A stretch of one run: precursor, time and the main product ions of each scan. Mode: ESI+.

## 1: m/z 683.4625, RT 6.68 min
**40-100%** 379.2270, 558.8144, 365.0776, 133.0808
**10-40%** 301.1439, 175.9496, 361.2202, 545.2949, 299.1577, 241.0921, 297.9128, 650.6685, 136.0105, 325.7531

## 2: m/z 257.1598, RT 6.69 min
**40-100%** 255.1350, 189.1657, 120.9902, 159.1204, 142.9727, 219.2212, 169.0484, 181.0896, 195.9078
**10-40%** 133.1082, 172.1184, 230.0190, 213.9051, 135.0464

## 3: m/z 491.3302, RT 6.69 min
**40-100%** 257.1484
**10-40%** 255.1307, 258.1526, 275.1635, 489.2720, 471.3405
**0-10%** 256.2964, 357.1495, 219.0680, 328.1963, 174.8948, 257.2274, 276.1734, 83.0066

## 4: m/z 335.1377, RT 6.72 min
**40-100%** 101.0008, 333.2031, 257.1478
**10-40%** 101.0195, 258.1608, 193.0774, 248.1423, 299.0676, 306.1689, 116.9910, 161.1313, 109.0634, 138.0583, 221.1201

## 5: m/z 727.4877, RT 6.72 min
**40-100%** 610.8323, 438.3880, 333.2092, 288.8509, 421.1987, 305.1771, 290.9350, 379.2292, 578.4093, 436.2611, 340.1994, 378.2299, 508.7946, 523.4174

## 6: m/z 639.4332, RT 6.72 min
**40-100%** 335.1195, 301.1379, 319.2414
**10-40%** 349.1192, 485.0985, 317.1195, 307.1134, 244.1174, 567.3192, 119.0756, 274.1355, 387.0874, 535.9778, 636.4739

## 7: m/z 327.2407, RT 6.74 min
**40-100%** 325.2105, 325.1737, 287.1584
**10-40%** 159.1150, 310.3167, 149.0207, 191.1408, 323.2784, 175.1581, 160.9873, 161.1186, 177.0545, 123.1165, 163.0190

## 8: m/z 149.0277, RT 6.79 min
**40-100%** 121.0267, 133.9598, 123.9628, 105.9520
**10-40%** 93.0300, 105.0723, 147.1219, 113.0676, 130.0034, 103.9086

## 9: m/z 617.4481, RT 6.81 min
**40-100%** 301.1410, 341.2063
**10-40%** 339.1919, 342.2125, 343.2247, 340.1918, 338.2420, 302.1418, 241.1165, 313.1739, 337.0971, 263.1208, 378.2421, 310.1450

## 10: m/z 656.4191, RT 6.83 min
**40-100%** 378.2382, 301.1380
**10-40%** 379.2416, 302.1438, 107.9667, 360.2243
**0-10%** 376.2198, 351.1826, 353.1585, 380.2442, 380.1834, 226.9532, 304.1905, 277.9650

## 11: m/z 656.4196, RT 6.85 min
**40-100%** 378.2368, 379.2396
**10-40%** 301.1393, 301.1758, 303.1909, 226.9604
**0-10%** 360.2233, 384.8737, 315.7570, 344.1680, 318.8700, 358.2783, 431.1580, 514.9182

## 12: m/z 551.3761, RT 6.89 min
**40-100%** 459.3264, 273.1439, 226.9527, 235.1252, 380.8348, 135.0507, 399.8105, 199.0942, 430.8683, 249.1461, 257.1643, 328.2315, 425.2145, 223.0595

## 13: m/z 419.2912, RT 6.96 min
**40-100%** 345.2584, 367.2935, 194.0826, 381.1346, 294.1417, 285.1149, 344.2546, 379.2408, 138.0629, 220.1031, 378.2646, 287.1552, 292.2332, 393.1492

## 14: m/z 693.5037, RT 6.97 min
**40-100%** 301.1381, 371.1770, 385.2568, 513.2579, 341.2096, 606.3001, 646.7383, 227.9647, 330.8734, 301.1743, 337.2201, 616.8235, 375.2666, 400.9024

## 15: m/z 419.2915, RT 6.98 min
**40-100%** 344.2559, 275.1257
**10-40%** 307.3473, 343.2199, 275.0591, 173.0885, 194.0938, 414.2590, 287.1655, 345.2462, 255.0754, 380.1292, 305.2607, 407.0514

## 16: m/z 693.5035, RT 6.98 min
**40-100%** 221.1380, 356.9840, 375.2717, 226.9503, 411.2622, 192.9503, 301.1472, 675.7725, 156.9496, 266.0920, 301.1848, 270.1528, 311.2116, 389.2639

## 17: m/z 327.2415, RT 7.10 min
**40-100%** 325.2113, 260.9256, 309.2216
**10-40%** 325.1676, 285.2850, 77.9259, 284.3022, 213.1314, 192.1106, 287.3205, 173.0937, 165.1274, 197.0274, 105.0662

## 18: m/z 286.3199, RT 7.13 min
**40-100%** 145.0979, 284.3278, 161.1313, 172.1278, 213.1627, 131.0845, 109.1011, 161.0953, 284.2963, 175.1496, 177.1601, 189.1606, 203.1352, 269.2250

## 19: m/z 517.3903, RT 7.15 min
**40-100%** 327.2261, 451.2650, 510.0026, 241.0853, 243.9378, 385.1902, 454.1715, 462.9943, 410.3665, 231.1703, 501.3377, 215.1001, 315.9340, 379.9248

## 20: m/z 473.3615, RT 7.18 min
**40-100%** 470.2606, 235.9944, 244.1293, 144.0788, 152.0804, 158.0283, 429.0319, 457.3323, 441.7525, 425.2052, 328.1991, 408.2439, 338.2448, 272.1678

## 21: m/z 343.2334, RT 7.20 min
**40-100%** 341.2069, 341.2636
**10-40%** 273.1375, 286.3066, 318.8450, 196.1759, 341.3636
**0-10%** 258.1933, 126.0219, 206.1230, 261.8360, 301.1828, 56.0438, 271.1609

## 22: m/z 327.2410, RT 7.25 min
**40-100%** 325.2137, 325.2708
**10-40%** 286.3009, 287.1671, 309.2258, 135.0826, 310.2165, 221.9406, 313.2899, 214.0039, 294.2728, 301.1189, 324.2224, 107.9604

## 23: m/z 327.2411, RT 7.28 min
**40-100%** 325.2114, 309.2102, 286.3020, 251.1546, 300.2729, 288.2620, 135.1155, 325.1153, 170.0795, 280.9155
**10-40%** 167.1024, 203.1390, 211.1452, 235.2001

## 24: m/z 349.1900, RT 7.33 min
**40-100%** 270.3142, 269.1029, 163.1101, 266.9490, 248.8979, 212.1528, 307.1649, 167.9421, 251.0251, 271.1639, 273.1437, 305.1951, 281.8836, 337.9921

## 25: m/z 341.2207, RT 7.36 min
**40-100%** 339.2302, 284.1685, 238.9879, 295.2070, 119.0970, 216.9250, 135.1177, 270.0996, 175.1154, 157.0988
**10-40%** 256.2871, 283.1616, 308.6877, 147.1143

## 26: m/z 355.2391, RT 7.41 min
**40-100%** 177.1258, 191.1047
**10-40%** 299.1622, 175.0718, 192.1052
**0-10%** 338.3726, 178.1306, 176.0741, 122.0740, 295.2779, 313.1841, 121.0641, 131.0904, 353.2111

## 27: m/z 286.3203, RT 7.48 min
**40-100%** 284.3298
**10-40%** 269.2226, 133.1004, 227.1780, 145.1009, 177.1267, 210.0740
**0-10%** 203.1450, 105.0682, 121.0956, 147.1127, 156.0581, 169.1285, 221.1349

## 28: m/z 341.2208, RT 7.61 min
**40-100%** 283.1673, 339.2462, 284.1720
**10-40%** 339.2216, 91.0516, 98.1042, 227.8988, 293.2052, 133.1013, 331.1707, 219.8229, 319.1834, 325.2108, 105.0724

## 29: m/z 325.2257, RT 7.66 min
**40-100%** 281.1937, 196.0011, 95.0841, 259.9209, 285.2731, 227.0646, 267.1552, 287.3142, 97.1034, 122.1008, 260.0942, 294.2688, 323.0904, 257.1427

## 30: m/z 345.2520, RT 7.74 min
**40-100%** 343.2232, 151.1104, 267.1898, 327.2251, 307.1860, 249.1797, 185.1310, 305.2608, 211.1071, 299.1986, 97.0621, 121.1063
**10-40%** 161.0968, 263.1651

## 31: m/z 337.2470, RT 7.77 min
**40-100%** 263.1603
**10-40%** 249.1418, 335.2113, 283.1675, 319.2233, 222.1551, 194.1268, 257.1500, 264.1610
**0-10%** 255.1550, 123.1166, 237.1769, 262.1555, 167.0591

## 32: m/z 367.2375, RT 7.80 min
**40-100%** 329.1689, 365.1402, 345.2398
**10-40%** 324.1412, 249.1308, 284.2014, 165.1196, 345.2841, 325.2133, 192.1105, 287.3163, 165.0148, 348.3941, 359.8889

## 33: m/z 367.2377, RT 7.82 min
**40-100%** 329.1707
**10-40%** 325.2084
**0-10%** 284.1708, 230.0848, 222.0114, 288.9247, 324.8794, 329.0542, 307.2000, 347.1799, 327.2227, 185.1284, 258.2730, 343.2120

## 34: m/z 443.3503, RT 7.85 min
**40-100%** 441.2722, 329.1713, 206.1291, 232.1247, 221.1143, 273.1018, 134.0674, 167.0333, 361.2386, 123.0768, 107.9853, 439.9732, 226.9382, 306.9042

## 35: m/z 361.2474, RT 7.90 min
**40-100%** 233.1130, 192.1104
**10-40%** 221.1128, 207.0982, 234.1172, 273.1401, 158.9596, 232.1416, 223.1255, 233.1479, 359.2149, 305.3199, 344.2276, 203.1112

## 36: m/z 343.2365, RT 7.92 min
**40-100%** 341.2039
**10-40%** 149.0918, 281.1879, 263.1768, 299.1942, 196.1105, 145.1013, 304.2014, 116.0760, 295.2289, 164.0068, 154.0930, 175.1163, 183.0693

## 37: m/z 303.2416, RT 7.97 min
**40-100%** 257.2243, 167.1028, 149.1314, 123.1140, 285.2222, 301.1786, 301.2123
**10-40%** 115.0787, 247.1665, 286.2285, 177.1288, 179.1013, 301.1361, 153.0839

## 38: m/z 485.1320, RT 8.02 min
**40-100%** 482.8030, 254.1420, 482.3206, 433.2779, 483.3165, 139.1340, 341.2149, 422.3358, 442.2019, 483.1698, 401.9161, 467.3698, 219.9146, 273.1647

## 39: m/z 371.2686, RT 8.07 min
**40-100%** 369.2338, 340.2364, 172.1227, 107.9709, 297.2328, 369.1733
**10-40%** 289.1931, 223.1496, 369.3913, 354.2558, 285.2202, 330.1865, 341.2066, 220.9400

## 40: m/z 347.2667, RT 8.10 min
**40-100%** 345.2365, 179.0014
**10-40%** 147.1141, 163.0371, 197.1262, 234.1582, 181.0926, 240.9129, 301.2173, 157.0871, 222.1402, 135.1127, 299.2067, 107.0917

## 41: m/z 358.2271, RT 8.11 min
**40-100%** 356.2799, 335.0799, 356.2328, 208.1116, 172.1265, 335.2730, 267.1324, 299.2334, 225.1491, 241.1910, 288.9181, 233.1147, 258.2837

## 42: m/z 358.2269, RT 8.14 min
**40-100%** 129.0658, 348.6920, 173.1358, 183.1177, 219.7846, 288.9189, 305.9116, 340.1447, 143.0823, 247.1247, 148.0918, 220.9340, 245.1886, 290.2737

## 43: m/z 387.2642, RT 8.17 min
**40-100%** 299.1598, 258.1566, 385.2343, 217.1195
**10-40%** 300.1598, 221.1115, 218.1256, 220.1369, 261.1452, 271.1598, 369.2358, 257.1519, 178.0996, 260.1691

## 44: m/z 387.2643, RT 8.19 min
**40-100%** 299.1615, 258.1573
**10-40%** 217.1184, 385.2350, 300.1653, 181.0826, 369.2367, 269.1561, 259.1624, 287.1591
**0-10%** 370.2419, 257.1506, 218.1253, 221.1165

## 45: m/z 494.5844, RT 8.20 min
**40-100%** 402.1605, 179.1030, 309.1830, 360.8806, 418.2400, 475.3651, 288.9217, 302.8878, 438.3439, 225.1018, 226.9465, 379.2230, 269.2189, 367.1920

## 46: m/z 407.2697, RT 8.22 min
**40-100%** 285.1447, 244.1418, 393.2390, 324.2070, 264.1030, 329.1282, 280.1969, 151.0779, 342.1895
**10-40%** 278.2181, 298.0437, 233.1181, 257.1497, 341.2476

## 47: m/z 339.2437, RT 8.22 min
**40-100%** 283.1679
**10-40%** 284.1714, 147.1159, 121.0989, 105.0689, 119.0839
**0-10%** 161.0964, 145.0631, 173.1830, 160.0866, 105.0849, 212.9607, 246.2249, 337.2078

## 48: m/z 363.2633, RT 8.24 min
**40-100%** 275.1616, 234.1568
**10-40%** 361.2310, 345.2379, 276.1628, 135.0776, 233.1470, 263.1614, 346.2458
**0-10%** 248.1707, 158.9637, 343.2285, 292.1595, 235.1268

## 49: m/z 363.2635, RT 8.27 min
**40-100%** 275.1584, 234.1566, 235.1302, 345.2404
**10-40%** 223.1298, 361.2340, 175.1080, 303.2299, 346.2456, 158.9619, 274.1500, 236.1319, 305.2434, 226.9521

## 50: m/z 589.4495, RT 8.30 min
**40-100%** 387.2377, 270.3065, 382.1495, 380.2376, 158.9608, 411.3673, 224.1016, 524.8254, 226.9464, 388.9026, 207.1389, 249.1843

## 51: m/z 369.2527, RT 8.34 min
**40-100%** 353.2642, 241.1666, 185.1274, 353.2306, 147.1248, 109.0617, 189.1270, 134.1024, 159.1169, 227.1518, 334.2756, 287.2303, 191.1001, 199.1121

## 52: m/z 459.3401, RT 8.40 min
**40-100%** 457.3488, 457.3197, 403.2626, 295.2040, 269.1894, 177.1250, 406.1615
**10-40%** 178.1309, 191.1412, 129.0660, 229.1565, 147.0838, 181.1009, 241.1512

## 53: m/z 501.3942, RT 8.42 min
**40-100%** 499.3145, 226.9538, 51.0668
**10-40%** 362.9285, 233.7839, 468.3086, 387.2528, 498.3775, 234.1584, 363.2470, 459.0469, 467.8177, 143.0872, 484.3722

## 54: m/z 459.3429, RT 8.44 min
**40-100%** 457.3516, 295.2050, 403.2616, 177.1266
**10-40%** 457.3047, 203.1418, 296.2052, 240.1718, 404.2618, 229.1572, 197.1002, 240.1440, 239.1365, 178.1251

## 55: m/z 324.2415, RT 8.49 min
**40-100%** 277.2133, 278.2097, 261.2316, 313.7099, 99.0766
**10-40%** 280.9099, 217.1928, 294.2754, 322.2333, 165.1226, 121.0998, 123.1145, 149.1279, 277.8459

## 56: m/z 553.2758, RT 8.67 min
**40-100%** 330.9104, 345.1446, 405.1228, 156.0983, 213.1638, 381.7108, 518.3037, 288.9259, 411.2310, 289.9282, 352.8936, 411.1704, 226.9507, 514.3690

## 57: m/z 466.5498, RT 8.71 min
**40-100%** 270.3198, 463.2429, 460.3393, 402.1871, 334.8318, 464.3203, 390.1442, 214.2508, 430.2670
**10-40%** 242.2855, 365.2667

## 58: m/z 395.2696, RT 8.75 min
**40-100%** 393.2352
**10-40%** 297.2217, 226.0755, 393.3012, 98.9735, 132.9888, 171.1171, 189.0142, 107.9625, 380.1019, 239.2379, 337.0716, 188.9349, 205.1900

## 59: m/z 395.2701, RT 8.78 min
**40-100%** 382.2545, 182.0765, 365.8301, 374.9736, 123.0436, 282.0748, 347.2472, 187.0273, 189.9621, 262.9163, 140.1451, 205.0302, 357.2057, 357.6572

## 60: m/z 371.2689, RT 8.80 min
**40-100%** 369.2376
**10-40%** 369.2867
**0-10%** 121.1016, 367.1938, 353.2829, 287.2492, 109.1007, 327.2249, 239.1746, 155.0823, 179.1446, 351.8648, 146.1022, 285.1750

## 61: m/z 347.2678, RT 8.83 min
**40-100%** 345.2391
**10-40%** 205.1573
**0-10%** 135.0509, 277.1756, 243.8313, 336.7462, 286.2351, 287.2024, 329.2477, 331.2899, 133.0599, 182.1195, 321.2132, 151.0760

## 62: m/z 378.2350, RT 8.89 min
**40-100%** 182.0944, 156.1360, 226.9424, 107.0873
**10-40%** 323.0454, 375.1968, 283.2055, 183.0989, 337.1770, 141.1292, 159.1187, 180.0863, 316.2205, 238.1306

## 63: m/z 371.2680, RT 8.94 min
**40-100%** 369.2392
**10-40%** 277.2124, 288.9324, 326.1804, 211.0244, 242.2491, 358.7087, 227.1393, 349.3874, 356.2776, 249.1658, 123.0592, 220.9339, 129.0499

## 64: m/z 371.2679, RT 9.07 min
**40-100%** 369.2379, 355.0633
**10-40%** 129.0725, 163.0777, 134.0975, 257.2130, 165.1557, 303.3790, 357.0558, 135.0835, 351.2389, 165.1224, 193.1523, 198.1075

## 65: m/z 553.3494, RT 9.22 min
**40-100%** 551.3280, 264.1253, 550.6083, 515.3109, 483.1331, 417.7305, 219.1096, 273.1417, 483.3218, 251.1335, 417.7956, 349.1310, 484.9854, 398.9171

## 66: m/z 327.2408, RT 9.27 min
**40-100%** 325.2114, 325.1675, 279.2310, 203.1879, 286.3065, 229.1898, 284.2939
**10-40%** 107.9668, 294.2775, 308.8987, 136.1219, 324.2064, 267.1192, 267.2627

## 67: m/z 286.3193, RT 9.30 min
**40-100%** 284.2920
**0-10%** 102.0926, 114.0943, 161.1288, 258.1170, 97.0993, 202.0545, 258.1426, 175.1423, 158.1514, 184.8805, 284.1749

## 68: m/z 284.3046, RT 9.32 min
**40-100%** 282.2735, 213.1662
**10-40%** 172.1705, 107.0833, 259.2436, 195.1016, 236.2028, 174.1033, 252.1211, 214.2137, 201.2098, 209.0741, 268.2979

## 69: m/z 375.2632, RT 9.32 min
**40-100%** 373.2695
**10-40%** 337.2080, 373.1990, 352.0109, 171.0936, 123.1142, 220.1208, 137.0941, 307.8567, 353.1508, 195.0515, 355.2267

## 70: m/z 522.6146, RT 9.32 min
**40-100%** 456.8365, 202.8643, 449.8470, 288.9320, 520.5933, 521.1111, 240.9649, 245.0792, 336.9544, 327.2172, 243.2070, 184.8885, 321.9556, 519.3224

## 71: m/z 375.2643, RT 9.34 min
**40-100%** 373.2701
**10-40%** 171.1025
**0-10%** 226.9497, 260.1200, 169.1031, 373.1539, 135.1115, 306.8990, 313.8971, 373.3329, 168.8961, 311.1691, 222.1341, 305.1709

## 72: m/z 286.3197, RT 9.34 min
**40-100%** 284.2932
**10-40%** 277.0902, 135.1161, 214.1648, 216.9262

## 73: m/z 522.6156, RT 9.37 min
**40-100%** 184.8889, 447.3398, 236.1360, 283.1160, 270.3133, 427.2833, 455.1743, 310.9067, 457.8663, 300.1810, 434.2439, 109.1011, 459.8104, 462.2250

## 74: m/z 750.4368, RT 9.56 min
**40-100%** 709.3770, 711.3802
**10-40%** 710.3817, 712.3830, 226.9514, 746.8448, 510.2143
**0-10%** 694.3436, 271.0662, 158.9665, 346.7913, 218.9177, 226.8392, 461.2233

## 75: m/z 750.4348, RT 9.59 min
**40-100%** 709.3781, 711.3763
**10-40%** 710.3795, 712.3807, 385.2387
**0-10%** 693.3387, 226.9478, 694.3303, 277.1104, 679.1574, 704.3572, 381.2993, 392.2790, 153.0523

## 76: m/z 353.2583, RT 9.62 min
**40-100%** 331.3031
**10-40%** 239.1712, 305.2376, 319.2664, 142.9756, 350.6696, 313.2954

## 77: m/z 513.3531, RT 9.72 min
**40-100%** 511.8190, 226.9494, 511.3131, 495.3231, 511.3694, 510.5941, 448.2483, 511.2534, 308.8998, 447.2682, 329.1666, 481.3081, 510.8511, 189.1700

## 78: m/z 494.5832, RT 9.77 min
**40-100%** 219.1721
**10-40%** 465.3311, 220.1777, 226.9490, 479.3492, 397.2703
**0-10%** 379.2602, 160.0829, 242.2847, 327.2276, 398.2710, 329.2060, 313.2078, 203.1439

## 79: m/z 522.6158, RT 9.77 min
**40-100%** 520.5784, 464.2811, 491.9576, 320.8714, 378.2228, 201.0883, 321.8741, 136.0871, 388.8471, 386.3248, 424.2768, 442.1408, 486.3455, 175.0741

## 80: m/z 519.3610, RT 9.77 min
**40-100%** 270.3104, 243.9374, 264.2805, 384.2035, 192.0917, 198.0628, 463.2524, 517.2974, 501.5127, 186.1006, 339.1728, 249.1973, 479.3105, 475.3988

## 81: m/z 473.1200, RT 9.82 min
**40-100%** 471.1031
**10-40%** 172.1134, 116.0513
**0-10%** 286.0343, 471.3291, 296.0264, 439.3606, 288.0322, 215.1737, 257.1399, 389.3065, 135.0073, 432.9841, 471.1879

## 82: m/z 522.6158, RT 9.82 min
**40-100%** 520.5788, 520.3414
**10-40%** 445.3090, 361.2053, 270.3177, 189.8721, 286.1584, 149.0041, 208.1002, 322.8785, 393.3752, 462.4255, 291.2651, 335.2003

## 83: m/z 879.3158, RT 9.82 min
**40-100%** 471.1046, 473.0999
**10-40%** 472.1076, 474.1028, 172.1163, 288.0320
**0-10%** 475.0940, 128.1450, 226.9459, 476.0984, 286.0352, 210.8975, 395.1655, 397.3010

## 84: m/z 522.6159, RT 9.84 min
**40-100%** 520.5800, 456.8462, 174.1042, 252.8713, 270.2718, 504.3308, 252.9891, 288.9165, 483.2088, 505.3594, 450.3011, 299.1068, 270.3044, 499.3726

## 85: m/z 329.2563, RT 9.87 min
**40-100%** 327.1980, 159.1201, 171.1227, 204.1596, 245.8834, 285.2207, 293.9240, 225.2537, 149.1304, 286.2224, 287.3097, 212.8531, 249.1818, 117.0688

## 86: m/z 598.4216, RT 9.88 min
**40-100%** 226.9497, 459.3226, 496.8792, 352.8974, 479.3346, 133.0838, 358.2757, 596.4291, 232.1252, 312.3262, 122.0568, 396.9916, 595.3651, 462.2636

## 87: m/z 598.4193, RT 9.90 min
**40-100%** 459.3205, 595.9233, 144.0789, 596.4053, 362.9138, 534.7063, 595.3637, 283.2391, 595.4472, 285.1685, 430.9136, 510.3262, 247.0898, 277.0594

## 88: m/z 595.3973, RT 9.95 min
**40-100%** 568.3832, 254.2778, 567.3760, 361.2172, 375.7679, 494.5713, 392.2813, 339.3040, 456.8350, 252.8738, 311.2885, 593.2948, 184.8907, 166.0596

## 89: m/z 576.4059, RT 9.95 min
**40-100%** 339.2285, 574.3987, 573.4017, 283.1668, 226.9500, 284.1707, 397.7760, 551.3802
**10-40%** 173.1329, 340.2276, 421.2433, 547.3542, 565.8866, 374.8694

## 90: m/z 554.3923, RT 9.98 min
**40-100%** 362.9279, 417.2501, 551.5820, 531.3573, 552.8846, 372.2349, 123.1166, 430.9159, 352.8888, 505.3528, 519.3547, 420.8791, 551.3950, 551.6302

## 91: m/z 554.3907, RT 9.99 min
**40-100%** 552.3931, 543.3729, 551.8916, 551.3177
**10-40%** 159.1242, 359.2672, 95.0860, 552.3228, 322.2028, 420.8750, 417.2343, 551.6375, 188.1017, 413.2718

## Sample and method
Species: Cyanobacteria
MS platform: maXis
Preparation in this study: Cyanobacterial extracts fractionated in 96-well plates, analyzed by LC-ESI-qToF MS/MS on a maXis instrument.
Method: LC-ESI-qToF MS/MS, maXis
Project: Cyanobacteria
Repository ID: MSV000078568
